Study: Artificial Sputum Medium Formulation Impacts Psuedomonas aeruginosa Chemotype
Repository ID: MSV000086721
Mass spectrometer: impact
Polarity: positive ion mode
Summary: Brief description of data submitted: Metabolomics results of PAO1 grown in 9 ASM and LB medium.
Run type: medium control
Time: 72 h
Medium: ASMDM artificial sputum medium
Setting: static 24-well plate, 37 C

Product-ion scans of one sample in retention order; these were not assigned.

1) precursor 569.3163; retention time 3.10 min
  114.9661, 6
  115.0845, 6
  120.0824, 6
  129.1012, 6
  143.0824, 5
  156.0799, 5
  188.0890, 5
  191.0763, 5
  227.9854, 6
  260.9030, 6
  274.9613, 9
  275.0241, 8
  294.0813, 5
  295.1487, 6
  314.2094, 6
  324.0980, 6
  344.0536, 5
  359.0961, 6
  390.6621, 6
  392.0415, 6
  395.0711, 7
  445.1319, 6
  458.2344, 6
  508.1086, 5
  569.3145, 100

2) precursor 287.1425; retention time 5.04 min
  77.0392, 8
  84.0425, 6
  100.0722, 5
  105.0687, 6
  120.1013, 5
  147.1156, 8
  164.9854, 6
  172.9783, 7
  175.0151, 69
  176.0166, 5
  184.1140, 9
  199.0996, 6
  203.0623, 5
  212.1083, 9
  227.8807, 9
  240.0988, 6
  240.2344, 16
  241.2367, 8
  244.1603, 7
  247.1385, 5
  268.0959, 100
  269.1002, 42
  270.1071, 10

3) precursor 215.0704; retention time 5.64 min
  70.9436, 51
  90.9019, 65
  91.0110, 28
  98.9776, 36
  116.9841, 31
  128.9616, 34
  130.0637, 36
  130.9990, 29
  131.9301, 29
  131.9775, 33
  132.9589, 49
  133.9290, 88
  141.0023, 45
  142.9545, 100
  158.0964, 29
  159.0919, 32
  160.1279, 29
  173.9573, 28
  184.1087, 99
  186.0739, 27
  196.1185, 34
  206.0547, 29
  212.1079, 53

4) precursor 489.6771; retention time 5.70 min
  175.1174, 2
  184.0720, 3
  268.0967, 22
  269.1018, 6
  276.7209, 1
  280.0640, 6
  281.0676, 1
  298.0780, 5
  305.0817, 12
  314.0866, 13
  315.0915, 3
  316.0840, 1
  319.0973, 34
  319.2743, 1
  320.0969, 5
  321.0956, 2
  324.0579, 1
  328.1023, 29
  329.1023, 3
  331.0836, 1
  333.1111, 100
  333.2780, 1
  334.1142, 9
  335.1141, 2
  336.1264, 2
  342.0703, 3
  342.1177, 57
  343.1206, 6
  344.1114, 1
  360.0791, 1
  370.0967, 7
  388.1044, 2
  412.1068, 3
  413.1164, 1
  489.6798, 13

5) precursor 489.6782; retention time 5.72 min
  111.0813, 6
  122.0866, 9
  124.9972, 6
  130.0668, 8
  184.0741, 21
  232.9371, 5
  248.0306, 5
  268.0970, 68
  275.1076, 5
  280.0635, 10
  283.0921, 5
  291.0646, 5
  297.1018, 6
  305.0818, 19
  314.0816, 20
  314.1339, 5
  317.7743, 7
  319.0995, 34
  320.1006, 12
  328.1045, 40
  333.1105, 100
  333.2647, 9
  334.1140, 26
  335.1100, 10
  335.2795, 6
  336.1219, 8
  337.1792, 5
  342.0773, 5
  342.1162, 52
  342.3938, 8
  352.1011, 5
  370.1068, 6
  389.1214, 8
  462.3305, 5
  481.2710, 5
  489.6731, 14

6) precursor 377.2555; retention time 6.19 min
  84.0816, 5
  86.0948, 10
  88.0422, 5
  91.0516, 6
  154.1249, 5
  180.1427, 5
  180.9786, 4
  184.0735, 100
  185.0778, 13
  185.9746, 6
  212.0156, 6
  212.9612, 5
  220.0677, 5
  228.1417, 6
  244.8841, 5
  252.0108, 5
  256.9637, 6
  279.0279, 5
  297.1400, 6

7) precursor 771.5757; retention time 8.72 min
  104.1043, 1
  124.9988, 2
  146.9817, 10
  184.0729, 100
  185.0770, 5
  342.3072, 2
  577.5177, 1
  597.4807, 1
  599.5024, 3
  600.4995, 1
  627.5359, 2
  628.5382, 6
  629.5470, 5
  630.5463, 1
  721.4803, 2
  723.4930, 3
  724.4954, 1
  760.5870, 4
  761.5917, 2

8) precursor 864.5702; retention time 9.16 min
  86.0950, 4
  146.9821, 41
  148.9862, 3
  184.0738, 13
  262.0582, 2
  313.2752, 4
  381.4191, 3
  416.1813, 3
  441.2386, 3
  467.2519, 2
  577.5223, 8
  578.5154, 4
  597.5062, 3
  599.5015, 16
  600.4966, 7
  603.5403, 2
  721.4783, 3
  722.4849, 4
  723.4957, 36
  724.4993, 12
  745.4659, 2
  747.4973, 3
  749.5172, 3
  780.5374, 6
  781.5478, 5
  782.5645, 100
  783.5742, 42
  784.4946, 3
  784.5695, 12
  804.5458, 7
  805.5608, 3
  808.5764, 6
  809.5895, 5
  841.0314, 2
  862.5388, 2
  864.5732, 4

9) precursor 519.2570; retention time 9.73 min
  104.1087, 5
  214.1056, 2
  232.0601, 1
  234.2233, 2
  242.1535, 2
  359.1986, 2
  363.1710, 2
  379.2774, 2
  460.2495, 1
  503.9270, 1
  517.3775, 2
  517.4253, 3
  519.2574, 100

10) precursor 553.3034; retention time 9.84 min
  114.0880, 2
  121.0987, 2
  137.0637, 2
  199.1655, 2
  226.0678, 2
  236.1345, 2
  282.2788, 3
  289.2007, 2
  293.1686, 2
  295.1589, 2
  299.3577, 2
  301.1444, 2
  304.1326, 2
  313.1806, 2
  325.2342, 2
  326.3396, 2
  349.2407, 2
  363.1796, 3
  366.3328, 2
  391.2875, 2
  431.3126, 2
  497.2793, 2
  549.2460, 2
  550.6260, 13
  551.3507, 6
  551.3907, 5
  551.6302, 100
  553.3011, 61

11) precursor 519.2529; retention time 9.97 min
  109.1341, 2
  118.0830, 1
  123.1156, 1
  155.0449, 2
  155.0764, 1
  235.0955, 2
  255.1515, 1
  257.0515, 1
  291.1960, 1
  311.1431, 1
  363.1658, 5
  365.1790, 1
  419.2275, 2
  461.2088, 1
  483.3744, 1
  502.4717, 1
  517.2338, 2
  517.3636, 3
  519.2544, 100

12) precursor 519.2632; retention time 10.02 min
  133.0889, 1
  151.1480, 1
  159.0627, 1
  169.0880, 1
  184.0784, 1
  197.0466, 1
  216.1470, 1
  270.3172, 1
  283.2234, 1
  298.3528, 1
  307.1111, 2
  360.2140, 1
  363.1733, 2
  387.3786, 1
  419.2390, 2
  420.2351, 1
  519.2626, 100
